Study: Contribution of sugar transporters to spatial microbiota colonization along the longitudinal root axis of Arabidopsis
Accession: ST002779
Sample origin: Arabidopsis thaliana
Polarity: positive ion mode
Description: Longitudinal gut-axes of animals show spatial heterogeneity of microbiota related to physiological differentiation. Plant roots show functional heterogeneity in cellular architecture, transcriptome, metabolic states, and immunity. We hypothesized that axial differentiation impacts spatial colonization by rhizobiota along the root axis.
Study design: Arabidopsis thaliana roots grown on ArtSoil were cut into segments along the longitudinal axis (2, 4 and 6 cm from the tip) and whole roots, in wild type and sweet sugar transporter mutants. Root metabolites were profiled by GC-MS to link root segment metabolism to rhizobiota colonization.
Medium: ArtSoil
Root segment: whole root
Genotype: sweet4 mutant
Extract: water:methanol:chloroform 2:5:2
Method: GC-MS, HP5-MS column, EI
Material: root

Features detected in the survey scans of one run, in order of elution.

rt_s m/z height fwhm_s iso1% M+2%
1118 261.1 4.0e3 2 - -
1118 143.0 2.6e3 2 - -
1118 306.1 2.6e3 2 - -
1118 231.0 2.2e3 2 - -
1118 163.0 1.9e3 2 - -
1119 361.2 1.4e4 2 34 18
1119 169.0 2.6e3 2 - -
1119 271.1 2.5e3 2 - -
1119 189.0 2.2e3 3 - -
1119 218.1 5.0e3 3 - -
1119 219.1 2.1e3 5 - -
1126 245.0 2.1e3 2 - -
1126 361.1 2.1e3 2 - -
1126 430.2 4.9e3 2 34 22
1126 205.1 4.2e3 2 - -
1126 360.1 3.8e3 2 - -
1126 520.2 2.4e3 2 51 -
1130 289.1 3.6e3 2 - -
1133 165.1 5.8e3 2 21 -
1137 275.1 6.3e3 2 22 14
1137 129.0 5.6e3 2 - -
1137 169.1 4.4e3 2 - -
1137 271.1 4.3e3 2 24 23
1137 157.1 4.3e3 2 - -
1137 143.0 4.2e3 2 - -
1137 320.2 3.5e3 2 - -
1137 231.1 3.4e3 2 - -
1137 305.1 2.3e3 2 - -
1137 331.1 2.2e3 2 - -
1137 245.1 2.0e3 2 - -
1137 243.1 3.9e3 2 - -
1137 319.1 2.7e3 2 - -
1137 158.0 2.4e3 2 - -
1137 166.0 2.3e3 2 - -
1142 183.0 2.5e3 2 - -
1142 159.0 1.9e3 4 - -
1142 273.1 8.8e3 2 28 16
1142 231.1 4.1e3 2 - -
1142 189.0 3.2e3 2 - -
1142 245.1 3.1e3 2 - -
1142 155.1 2.2e3 2 - -
1142 229.1 2.1e3 2 - -
1142 117.0 1.1e4 3 16 -
1142 363.2 8.0e3 1 35 18
1142 319.1 4.2e3 2 - -
1142 157.0 3.9e3 3 - -
1142 257.1 2.4e3 2 27 -
1142 83.0 2.2e3 2 - -
1142 383.4 4.9e3 2 35 14
1142 247.0 1.9e3 2 - -
1144 116.0 2.7e3 4 - -
1146 172.1 1.6e4 2 21 9
1146 169.0 8.7e3 2 20 16
1146 191.0 8.6e3 9 23 -
1146 129.0 8.4e3 2 - -
1146 271.1 7.6e3 2 - -
1146 218.1 7.4e3 2 - -
1146 200.1 5.7e3 2 - -
1146 84.1 4.1e3 2 - -
1146 100.1 4.0e3 2 - -
1146 82.0 2.8e3 2 - -
1146 156.0 2.8e3 2 - -
1146 184.0 2.4e3 3 - -
1146 305.1 2.4e3 3 34 -
1146 244.0 2.1e3 2 - -
1146 103.0 1.0e4 3 - -
1146 243.1 6.8e3 2 - -
1146 289.1 4.9e3 2 29 29
1146 219.1 4.1e3 3 - -
1146 319.1 4.0e3 2 - -
1146 229.1 2.8e3 2 - -
1146 272.1 2.5e3 2 - -
1146 110.0 2.0e3 3 - -
1146 157.0 3.9e3 2 - -
1146 331.1 3.2e3 2 - -
1146 245.0 2.8e3 2 - -
1147 339.0 2.6e3 2 - -
1147 295.1 1.7e4 2 29 19
1147 341.0 1.4e4 2 32 24
1147 267.0 7.5e3 2 29 29
1147 401.0 6.3e3 2 36 30
1147 505.1 5.7e3 2 38 17
1147 325.0 3.9e3 2 - -
1147 279.0 3.0e3 2 - -
1147 145.0 2.9e3 2 - -
1147 577.2 1.8e3 2 - -
1148 369.1 7.1e3 2 36 25
1148 415.0 6.8e3 2 41 -
1148 327.0 6.3e3 2 33 25
1148 265.0 4.3e3 2 - -
1148 417.0 2.4e3 1 27 19
1148 460.9 2.2e3 2 45 -
1148 489.1 2.0e3 2 45 -
1148 475.0 1.9e3 2 48 -
1148 503.2 1.5e4 2 52 -
1148 399.0 2.4e3 2 - -
1156 204.1 7.2e3 4 - -
1156 243.1 1.8e3 3 - -
1156 361.2 4.6e3 2 34 -
1156 271.0 1.8e3 3 - -
1157 219.0 2.1e3 4 - -
1159 91.0 2.9e3 4 - -
1159 206.1 2.1e3 4 - -
1160 371.3 8.2e3 2 29 9
1160 203.0 2.3e3 2 - -
1160 239.1 1.9e3 2 - -
1167 361.2 4.3e3 2 39 -
1167 267.0 2.3e3 3 - -
1169 179.0 2.0e3 3 - -
1170 200.0 1.9e3 2 - -
1171 219.1 6.4e3 2 - -
1171 355.1 4.7e3 2 36 19
1171 221.0 4.6e3 2 22 19
1171 142.1 4.4e3 2 - -
1171 260.1 4.3e3 2 29 17
1171 157.0 3.4e3 2 - -
1171 100.0 3.2e3 2 - -
1171 258.1 3.0e3 2 - -
1171 214.1 2.9e3 2 - -
1171 116.0 2.8e3 3 - -
1171 158.0 2.7e3 2 - -
1171 445.2 2.7e3 2 35 -
1171 374.2 2.5e3 2 - -
1171 283.1 2.5e3 3 - -
1171 156.0 2.4e3 2 - -
1171 241.1 2.3e3 2 - -
1171 82.0 2.3e3 2 - -
1171 202.0 1.8e3 2 - -
1171 375.1 1.8e3 2 38 25
1171 246.1 1.5e4 2 26 14
1171 232.1 1.3e4 2 27 11
1171 345.2 7.0e3 2 38 20
1171 373.2 5.7e3 2 - -
1171 128.1 5.5e3 2 - -
1171 273.1 4.0e3 2 - -
1171 70.1 3.5e3 2 - -
1171 68.0 3.4e3 2 - -
1171 102.0 2.8e3 2 - -
1171 212.1 2.4e3 2 - -
1171 295.1 2.0e3 2 - -
1171 245.1 2.0e3 2 - -
1171 114.0 2.0e3 2 - -
1171 143.0 1.9e3 3 - -
1171 220.0 2.4e3 2 - -
1171 216.0 2.0e3 2 - -
1172 316.1 2.1e3 2 - -
1175 117.0 8.7e3 2 15 -
1175 132.0 6.2e3 2 - -
1175 397.4 5.2e3 2 39 11
1175 145.0 3.8e3 2 - -
1175 361.1 2.0e3 3 - -
1180 204.1 9.0e3 2 - -
1185 361.1 2.0e3 3 36 29
1186 129.0 7.7e3 6 - -
1197 177.0 9.7e3 2 22 19
1197 317.1 8.1e3 2 - -
1197 102.1 7.9e3 2 - -
1197 87.0 4.6e3 2 - -
1197 181.0 4.4e3 2 - -
1197 187.0 4.3e3 2 - -
1197 99.0 4.0e3 2 - -
1197 185.0 3.6e3 2 - -
1197 256.1 2.9e3 2 - -
1197 184.0 2.8e3 3 - -
1197 140.0 2.0e3 2 - -
1197 176.0 2.0e3 2 - -
1197 247.1 1.6e4 2 21 19
1197 347.2 1.5e4 2 34 29
1197 232.1 1.3e4 2 - -
1197 241.1 1.3e4 2 - -
1197 293.1 1.2e4 2 26 -
1197 101.0 1.2e4 2 - -
1197 145.1 1.1e4 2 - -
1197 183.0 1.0e4 2 - -
1197 163.0 1.0e4 2 21 16
1197 435.2 1.0e4 2 - -
1197 227.1 9.9e3 2 - -
1197 142.1 9.6e3 2 - -
1197 81.0 9.3e3 2 - -
1197 265.0 8.4e3 2 - -
1197 115.0 8.0e3 2 - -
1197 109.0 8.0e3 2 - -
1197 113.0 8.0e3 2 - -
1197 141.0 7.8e3 2 - -
1197 89.0 7.6e3 2 - -
1197 346.1 7.6e3 2 - -
1197 175.0 7.6e3 2 - -
1197 327.0 7.5e3 2 - -
1197 292.1 7.4e3 2 - -
1197 116.0 7.1e3 2 - -
1197 303.1 6.7e3 2 - -
1197 201.1 6.6e3 2 - -
1197 255.1 6.6e3 2 - -
1197 156.0 6.1e3 2 - -
1197 318.2 6.0e3 2 - -
1197 161.0 5.5e3 2 - -
1197 242.1 5.2e3 2 - -
1197 153.1 5.1e3 2 - -
1197 139.0 5.0e3 2 - -
1197 463.2 4.5e3 2 - -
